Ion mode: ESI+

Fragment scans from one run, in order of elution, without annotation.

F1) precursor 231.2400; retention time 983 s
mzs = [86.937,95.084,109.051,115.054,121.100,121.962,126.951,131.087,135.067,135.130,138.828,140.999,143.071,169.047,173.094,184.936,194.201,195.104,199.074,216.198]
intensities = [9,26,43,41,23,42,40,32,28,28,9,30,33,37,100,16,27,27,40,25]

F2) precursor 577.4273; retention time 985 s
mzs = [87.043,87.051,88.047,101.099,115.075,117.091,159.139,175.138,216.194,221.135,224.183,256.188,261.176,284.706,313.729,319.214,327.038,357.149,371.175,372.271,395.269,396.266,435.290,443.128,470.323,563.446,574.490,577.419]
intensities = [100,24,20,34,37,25,41,34,22,39,22,40,56,37,95,32,21,32,31,41,40,21,61,35,40,22,22,38]

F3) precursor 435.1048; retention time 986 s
mzs = [71.085,98.983,99.991,100.992,103.053,116.996,117.089,125.057,127.151,133.084,149.023,165.017,171.089,193.017,195.124,237.126,239.150,245.161,305.137,323.149,327.046,351.162,354.177,357.156,393.278,399.092,415.106,419.370]
intensities = [5,100,4,5,6,15,9,4,4,7,7,4,4,29,5,5,8,5,8,9,4,4,4,5,4,5,4,6]

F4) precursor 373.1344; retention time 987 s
mzs = [93.066,101.063,141.182,147.065,158.127,169.085,173.075,180.107,182.054,183.212,190.074,201.116,229.135,253.205,275.254,311.146,325.042,327.038,328.094,330.176,333.165,341.066,353.219,358.077,371.126,371.162,371.187,371.320]
intensities = [51,21,24,22,25,24,28,28,27,22,30,22,21,26,33,25,23,28,22,25,25,22,25,21,30,100,41,45]

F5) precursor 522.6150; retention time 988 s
mzs = [89.070,155.098,177.053,270.315,298.347,311.300,327.206,337.280,354.212,357.146,357.217,375.156,387.830,399.746,399.794,439.832,440.837,458.068,458.118,461.066,477.828,493.841,494.852,495.833,495.888,497.838,507.525,518.854]
intensities = [16,17,17,37,32,20,26,47,17,100,21,18,19,17,31,18,17,49,29,24,25,27,23,77,19,36,25,25]

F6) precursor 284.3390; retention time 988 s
mzs = [85.068,111.082,123.116,129.062,129.090,166.035,180.091,181.084,186.942,192.216,198.131,207.165,209.895,215.044,223.164,226.253,226.892,233.155,235.054,235.893,250.126,251.102,254.922,265.219,266.000,266.287,269.135,282.214]
intensities = [52,45,31,44,52,40,55,66,53,42,50,44,34,76,35,32,100,40,40,45,45,39,58,39,52,32,35,40]

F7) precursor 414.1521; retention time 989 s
mzs = [93.069,107.084,109.103,117.068,165.098,185.101,187.108,188.118,189.014,241.967,242.968,271.152,272.160,295.087,301.146,302.090,352.270,357.145,366.380,371.165,373.116,374.116,375.126,375.150,377.276,379.324,399.083,412.412]
intensities = [17,18,15,18,15,18,17,16,15,16,15,45,17,28,35,29,20,100,36,48,40,17,32,18,18,22,18,17]

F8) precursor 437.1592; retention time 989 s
mzs = [98.984,116.996,140.011,159.044,159.047,190.902,193.012,195.123,211.022,239.150,314.098,327.049,357.151,411.101]
intensities = [100,12,4,4,3,2,3,5,4,10,3,3,3,2]

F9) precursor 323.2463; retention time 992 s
mzs = [82.878,98.060,109.100,126.093,130.059,136.060,142.936,149.024,161.113,165.015,171.109,192.949,199.169,211.025,219.039,219.057,224.139,233.241,243.897,259.110,265.284,274.032,278.193,279.106]
intensities = [11,45,52,58,42,42,54,92,38,46,34,31,42,100,52,34,42,29,52,49,34,31,66,37]

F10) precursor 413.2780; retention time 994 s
mzs = [95.080,95.102,121.063,123.115,133.084,145.103,181.924,185.207,189.018,231.212,271.158,275.074,301.141,301.160,301.167,301.240,302.147,353.210,356.151,357.021,357.150,371.169,373.114,373.133,396.128,397.306,411.282,411.335]
intensities = [8,9,13,8,8,12,10,9,19,9,30,9,100,15,16,10,23,10,10,9,21,13,12,11,9,11,14,37]

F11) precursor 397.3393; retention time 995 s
mzs = [83.929,95.092,143.051,145.126,145.968,152.950,191.052,195.120,205.104,217.188,254.957,302.949,303.178,303.197,318.991,345.268,346.251,347.086,353.811,357.122,357.150,357.203,358.170,359.695,377.082,379.109,395.254,395.316]
intensities = [16,14,15,15,13,15,13,21,15,14,13,13,14,15,14,14,12,15,15,13,100,14,13,15,14,15,13,25]

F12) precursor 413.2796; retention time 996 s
mzs = [100.111,121.066,137.060,158.060,189.018,190.015,211.133,211.166,283.048,293.116,301.089,301.144,301.177,302.145,302.955,303.135,308.054,326.202,342.163,343.181,343.910,357.131,357.151,394.311,396.128]
intensities = [4,5,5,4,29,4,4,4,4,4,6,100,14,12,8,4,5,4,8,4,5,8,11,5,4]

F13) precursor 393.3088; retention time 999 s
mzs = [113.132,117.091,121.028,149.023,149.053,150.027,167.035,168.036,183.211,241.249,375.343]
intensities = [3,2,5,100,4,9,20,4,4,2,2]

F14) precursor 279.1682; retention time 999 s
mzs = [95.008,109.071,121.028,124.085,133.020,133.988,141.013,149.023,150.027,153.071,154.080,157.020,162.080,167.034,172.046,173.050,181.054,183.031,197.014,201.047,202.059,219.028,219.060,221.062,223.207,249.110,259.112,277.288]
intensities = [8,6,7,5,5,5,10,100,18,5,13,5,4,23,8,15,5,9,5,16,8,5,77,8,5,5,6,6]

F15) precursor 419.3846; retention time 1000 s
mzs = [91.039,139.058,149.026,152.142,171.136,180.177,181.119,187.177,191.171,195.136,211.115,224.061,231.172,279.095,296.071,296.087,302.195,308.046,345.086,355.163,357.139,359.309,399.099,400.956,401.116,417.109,417.223,417.251]
intensities = [20,20,32,17,69,17,17,19,19,18,16,22,17,17,17,19,19,16,30,35,37,17,95,17,18,100,25,17]

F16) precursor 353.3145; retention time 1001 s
mzs = [99.078,101.095,103.081,104.109,114.094,123.977,167.080,193.202,197.135,200.877,208.096,209.193,214.848,219.069,233.891,246.907,269.186,307.214,312.157,313.223,321.069,328.887,333.070,335.286,337.225,351.291,351.328]
intensities = [47,47,57,19,53,38,36,43,38,48,33,38,50,48,48,50,31,52,55,41,41,57,47,19,100,36,53]

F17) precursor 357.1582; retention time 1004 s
mzs = [91.054,115.093,123.079,123.118,155.060,163.146,172.090,183.049,191.048,195.042,208.912,214.072,216.196,226.059,227.114,263.246,301.142,303.231,314.341,325.235,327.032,327.085,338.340,339.118,341.004,341.086,355.192,355.307]
intensities = [68,60,68,50,54,52,60,48,48,50,56,60,48,50,68,50,62,48,62,54,56,58,54,56,48,66,60,100]

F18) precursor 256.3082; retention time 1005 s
mzs = [87.041,88.047,90.980,125.021,135.117,143.159,144.172,145.175,149.024,151.100,178.118,180.169,181.105,189.085,195.102,197.102,205.012,209.080,210.046,212.108,213.101,219.062,221.088,225.091,227.124,230.158,237.150,241.125]
intensities = [8,7,8,3,6,5,100,8,8,10,5,5,7,6,8,5,6,9,10,7,4,10,10,5,8,8,6,8]

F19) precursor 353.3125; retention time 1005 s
mzs = [87.044,95.086,103.076,107.073,107.092,129.987,155.140,155.980,160.087,161.100,173.051,183.030,195.122,199.102,214.146,235.167,283.983,288.152,309.186,311.146,312.284,321.917,326.075,334.214,335.076,338.163,351.159,351.196]
intensities = [17,26,100,29,34,23,25,19,22,27,27,24,21,20,19,26,21,18,26,25,16,18,16,18,26,19,19,15]

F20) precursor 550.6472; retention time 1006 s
mzs = [89.064,101.081,116.069,140.062,177.112,190.902,209.233,250.102,263.236,264.260,269.243,293.278,297.102,298.348,298.358,309.135,324.824,325.150,343.134,371.163,381.124,385.057,385.087,385.367,400.086,451.348,531.333,535.433]
intensities = [19,14,14,15,25,16,14,14,14,14,14,16,17,100,79,14,15,16,22,15,14,20,22,24,15,16,18,14]

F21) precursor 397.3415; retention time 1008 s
mzs = [106.076,113.095,117.073,125.132,139.028,169.089,173.043,177.163,196.120,199.052,209.955,214.086,227.133,232.088,246.178,273.918,297.234,298.245,299.241,302.962,337.111,357.151,377.174,379.106,381.369,383.186,395.242,395.298]
intensities = [17,18,17,37,17,21,18,23,33,21,17,23,19,17,19,20,62,98,56,42,19,100,20,19,20,19,35,41]

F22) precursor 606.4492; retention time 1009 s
mzs = [87.044,115.077,117.091,132.989,138.088,175.134,215.168,221.139,233.177,261.161,273.204,284.691,284.708,285.203,290.728,299.063,313.279,319.216,371.085,377.248,418.993,424.342,439.093,440.096,457.101,470.343,493.341,528.379]
intensities = [100,27,37,24,28,29,28,27,43,23,27,22,39,20,29,20,27,39,36,24,30,34,31,20,21,25,27,21]

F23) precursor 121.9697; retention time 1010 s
mzs = [70.044,82.087,95.059,105.059,107.071,109.973,121.967]
intensities = [4,20,20,16,18,22,100]

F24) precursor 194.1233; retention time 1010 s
mzs = [77.042,79.052,79.083,89.039,89.054,90.044,91.057,103.058,103.067,104.062,105.022,105.071,106.074,107.050,119.062,122.038,125.071,132.079,133.064,134.066,134.079,135.044,135.058,136.050,136.062,175.097,192.137,192.153]
intensities = [5,8,4,8,4,4,3,3,3,3,3,30,8,51,2,3,3,3,31,7,5,100,23,5,3,3,8,5]

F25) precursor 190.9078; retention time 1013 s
mzs = [77.039,79.054,89.038,90.045,103.055,105.035,105.069,106.070,106.902,108.905,118.040,118.050,122.037,133.065,134.067,135.042,189.142]
intensities = [3,6,9,8,10,4,61,2,4,5,4,2,7,100,7,9,2]

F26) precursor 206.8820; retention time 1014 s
mzs = [80.945,85.090,91.057,103.053,103.065,104.058,105.074,107.050,107.062,107.071,113.084,121.087,124.081,128.034,147.079,148.084,149.059,149.072,149.119,149.939,150.067,163.091]
intensities = [8,3,8,7,6,9,9,45,6,5,5,9,10,2,8,6,100,14,3,3,8,10]

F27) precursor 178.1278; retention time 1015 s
mzs = [71.906,88.076,89.038,91.031,91.056,92.059,95.042,106.076,117.079,119.048,120.049,131.047,132.067,133.960,176.140]
intensities = [4,15,12,8,100,64,18,20,31,53,26,19,19,20,14]

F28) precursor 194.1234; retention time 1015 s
mzs = [95.049,103.055,105.043,105.070,106.072,107.049,107.074,108.053,133.065,134.068,135.044,135.084,136.047,176.072,192.140]
intensities = [3,5,2,22,4,35,2,3,25,7,100,2,10,3,9]

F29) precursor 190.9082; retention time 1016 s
mzs = [77.036,79.055,89.039,90.045,95.051,103.054,105.048,105.070,106.072,107.048,108.901,118.039,122.035,133.066,133.088,133.092,134.068,134.076,135.045]
intensities = [2,9,12,9,2,14,2,91,7,4,3,3,5,100,4,5,3,3,7]

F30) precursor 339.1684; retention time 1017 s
mzs = [91.056,99.078,128.100,140.077,158.966,161.127,174.122,177.155,180.973,213.079,218.873,220.124,222.113,225.045,225.126,227.151,245.221,246.195,257.923,269.108,276.121,279.106,281.053,286.859,303.302,305.167,314.094,339.164]
intensities = [39,41,39,41,47,42,45,52,59,41,89,41,44,38,64,38,58,32,47,39,36,35,30,52,62,45,30,100]

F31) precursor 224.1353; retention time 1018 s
mzs = [77.038,79.053,91.055,92.058,93.070,94.074,95.050,103.055,119.048,121.065,122.068,132.963,148.963,163.041,165.056,166.057,166.069,177.959,178.126]
intensities = [3,7,42,9,56,5,2,10,9,49,5,6,2,2,100,9,4,3,2]

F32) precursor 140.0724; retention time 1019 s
mzs = [79.924,83.932,96.033,96.896,97.009,98.007,99.932,102.950,106.016,106.025,107.009,114.022,115.961,115.972,116.973,117.945,117.957,117.976,118.029,118.967,121.036,122.042,126.033,128.956,133.961,133.973,135.949,136.956]
intensities = [13,12,11,11,11,11,13,16,14,14,13,14,23,10,100,13,11,22,27,11,12,14,12,11,10,55,11,20]

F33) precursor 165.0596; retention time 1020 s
mzs = [78.042,84.958,84.967,101.939,102.950,104.952,104.968,113.963,116.968,118.968,118.980,120.979,124.100,134.962,134.971,135.085,136.965,137.915,140.949,143.969,145.090,146.062,148.959,150.958,151.964,152.956,152.970,161.004]
intensities = [16,48,18,17,13,20,45,14,17,100,14,67,16,44,31,16,13,13,17,18,18,22,27,69,27,26,16,16]

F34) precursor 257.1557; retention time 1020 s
mzs = [84.959,84.967,115.964,126.964,132.958,133.975,145.969,148.957,158.974,159.973,161.013,169.934,171.123,176.990,177.948,177.961,179.021,186.961,190.966,191.008,193.997,194.948,194.997,202.894,211.887,220.902,248.897,251.913]
intensities = [99,57,47,28,84,88,31,30,100,41,84,32,35,40,32,31,41,29,78,50,48,32,59,44,29,52,46,44]

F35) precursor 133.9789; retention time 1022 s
mzs = [74.928,74.948,75.935,89.003,90.942,90.949,91.903,92.948,105.038,105.052,107.013,107.949,108.048,110.919,110.960,114.051,115.965,116.980,117.949,118.970,119.952,119.969,121.967,123.966,128.923,131.975,132.074,133.977]
intensities = [24,27,24,30,18,26,20,24,100,25,25,11,22,20,27,32,27,22,11,38,17,22,19,51,13,34,27,47]

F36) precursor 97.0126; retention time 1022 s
mzs = [72.935,74.940,85.015,86.006,87.006,88.002,90.953,91.114]
intensities = [52,30,31,39,34,40,100,19]

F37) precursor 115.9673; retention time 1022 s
mzs = [72.938,73.931,74.934,77.939,84.936,89.943,90.949,92.948,92.963,94.012,96.974,97.969,102.949,105.070,106.942,108.948,112.065,112.963,113.964,113.974,114.014,114.042,115.967]
intensities = [48,19,48,24,26,19,100,38,26,37,31,27,100,10,28,8,33,23,47,14,46,68,25]

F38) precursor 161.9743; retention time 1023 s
mzs = [72.934,79.054,82.942,84.961,102.947,113.964,115.962,116.972,118.968,120.955,133.977,135.973,136.954,137.979,138.961,140.957,142.954,144.001,144.993,146.023,148.966,148.983,149.982,150.956,151.969,157.962,158.973,159.980]
intensities = [28,27,26,37,44,65,24,100,62,26,73,31,30,25,30,25,41,25,26,26,60,40,39,68,26,26,27,25]

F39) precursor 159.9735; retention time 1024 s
mzs = [84.959,85.935,98.060,102.969,106.967,115.979,116.925,118.968,125.923,130.980,131.975,132.966,132.978,132.997,133.968,136.953,140.955,143.977,146.974,148.961,148.990,149.960,149.979,150.954,150.997,153.953,154.963,158.160]
intensities = [31,19,16,18,15,14,20,28,14,16,100,21,15,14,53,65,21,17,16,82,31,16,32,31,45,14,16,19]

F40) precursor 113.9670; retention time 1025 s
mzs = [72.939,87.070,88.932,90.947,90.956,98.012,99.008,104.953,105.023,105.037,107.012,107.023,108.012,109.019]
intensities = [52,20,21,38,19,86,30,20,29,31,100,53,95,15]

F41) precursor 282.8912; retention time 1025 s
mzs = [109.103,135.976,153.968,155.967,172.092,199.009,208.898,224.882,226.896,231.898,235.877,248.982,249.881,249.911,250.909,252.903,254.886,256.890,258.888,258.900,258.913,259.896,261.899,262.050,263.932,276.857,280.885,280.917]
intensities = [30,32,27,27,27,28,45,43,84,100,43,28,30,58,46,30,50,42,43,37,30,43,31,31,29,36,50,29]

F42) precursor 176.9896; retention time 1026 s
mzs = [72.941,84.962,89.965,91.056,92.055,92.069,102.946,106.941,106.995,119.050,120.959,120.977,125.006,125.961,131.976,132.996,137.038,137.048,137.062,139.053,148.989,149.983,153.014,153.958,155.974,166.997,167.994,170.993]
intensities = [26,18,21,21,18,23,41,21,22,27,18,18,43,18,100,41,62,23,21,24,56,37,21,21,30,24,21,24]

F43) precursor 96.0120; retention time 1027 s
mzs = [70.338,87.005,91.092]
intensities = [11,100,19]

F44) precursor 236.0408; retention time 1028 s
mzs = [106.994,125.002,132.988,135.944,135.968,149.015,151.938,152.984,155.975,156.961,158.971,162.968,164.981,165.980,176.987,177.025,177.989,179.998,180.052,187.894,193.029,194.993,195.045,195.995,217.949,220.878,229.066,231.899]
intensities = [13,49,17,19,18,13,11,12,13,11,31,25,13,11,100,13,19,12,14,12,32,43,14,12,14,16,14,11]

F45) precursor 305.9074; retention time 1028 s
mzs = [188.934,208.884,215.885,215.900,220.908,222.938,226.895,226.909,229.024,231.902,233.912,238.911,240.916,253.878,253.901,254.889,254.911,255.878,258.881,262.904,266.902,273.885,274.920,276.872,281.821,282.886,284.882,286.859]
intensities = [12,12,27,64,17,27,100,29,11,20,25,20,13,52,60,57,11,23,11,19,19,12,14,11,12,51,30,12]

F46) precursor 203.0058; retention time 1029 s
mzs = [72.940,84.957,84.966,102.949,107.948,108.956,113.964,116.966,131.974,131.986,132.958,132.967,132.979,132.994,136.952,142.972,148.980,148.990,149.982,155.978,159.968,162.970,164.946,165.037,177.978,177.993,179.017,194.995]
intensities = [28,37,29,61,32,31,62,39,56,30,37,52,36,91,60,31,57,42,100,30,89,77,29,32,75,58,39,44]

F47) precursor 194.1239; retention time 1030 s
mzs = [79.057,82.952,105.072,107.049,117.937,118.945,119.952,125.009,128.961,132.955,132.963,133.060,133.068,134.064,134.946,135.045,136.049,138.068,140.955,143.975,148.960,149.962,152.957,155.001,170.951,190.989,192.139,194.123]
intensities = [16,7,33,49,8,7,8,7,8,12,11,10,17,8,8,100,15,15,9,9,9,11,7,10,9,8,29,9]

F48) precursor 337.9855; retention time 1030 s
mzs = [209.891,213.892,214.938,215.907,216.869,218.894,220.916,226.894,227.897,236.879,240.912,250.890,253.881,254.899,271.847,272.855,274.851,276.847,276.872,286.870,290.870,291.853,295.905,297.931,298.859,300.866,308.905,326.900]
intensities = [41,26,24,21,20,25,26,91,25,23,27,30,39,34,26,100,22,19,49,21,22,35,20,19,30,27,25,25]

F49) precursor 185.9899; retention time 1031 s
mzs = [102.956,113.968,115.964,116.975,116.986,131.973,132.969,133.973,135.989,136.953,144.952,148.960,149.959,149.980,149.990,150.970,150.979,151.984,155.075,155.971,158.014,159.970,162.976,163.043,168.125,171.975,172.983,182.976]
intensities = [52,45,25,61,29,54,96,55,25,33,46,86,40,27,26,39,43,28,28,33,30,100,27,27,30,47,29,27]

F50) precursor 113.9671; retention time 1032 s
mzs = [72.936,73.933,80.084,86.943,90.948,96.007,98.008,99.005,102.950,107.013,108.011,112.020,112.030,113.964]
intensities = [100,25,11,28,43,31,32,32,20,68,44,21,16,71]

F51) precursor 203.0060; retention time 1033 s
mzs = [72.950,85.968,101.962,108.961,113.974,118.943,120.959,124.953,131.975,132.967,132.977,132.997,133.987,134.971,136.955,136.985,144.956,148.989,149.988,150.958,150.993,154.968,159.967,162.969,176.985,177.980,178.965,191.040]
intensities = [21,20,21,35,22,50,23,29,100,41,43,35,29,31,54,38,21,49,45,24,24,34,87,36,75,46,52,27]
